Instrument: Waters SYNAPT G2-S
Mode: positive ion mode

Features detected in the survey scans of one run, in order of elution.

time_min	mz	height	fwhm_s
10.02	179.059	3.5e2	21
10.02	250.174	3.5e2	17
10.02	189.088	3.1e2	22
10.02	357.179	2.8e2	16
10.02	277.179	1.8e2	14
10.02	233.114	1.7e2	16
10.02	187.123	1.7e2	22
10.02	93.967	1.6e2	13
10.04	218.156	4.5e2	17
10.04	291.157	4.3e2	10
10.04	213.109	4.0e2	14
10.04	307.189	3.9e2	9
10.04	182.188	3.8e2	21
10.04	285.206	2.3e2	14
10.04	158.956	1.7e2	21
10.04	174.124	1.6e2	18
10.10	312.328	3.3e2	14
10.10	101.957	3.3e2	36
10.10	111.962	1.9e2	9
10.10	197.913	1.7e2	39
10.10	123.110	1.6e2	12
10.10	177.087	1.3e2	14
10.13	192.143	4.0e2	14
10.13	219.136	3.9e2	23
10.13	215.885	2.7e2	24
10.13	251.124	2.2e2	11
10.13	81.063	1.8e2	18
10.13	101.053	1.5e2	15
10.17	193.155	2.9e2	31
10.17	107.079	2.1e2	60
10.17	181.103	2.0e2	17
10.17	245.879	1.4e2	17
10.20	143.975	3.6e2	8
10.20	343.212	3.6e2	12
10.20	297.169	3.5e2	20
10.20	156.884	2.8e2	33
10.20	132.050	2.4e2	18
10.20	125.090	1.8e2	16
10.20	333.205	1.0e2	15
10.22	174.146	2.8e2	14
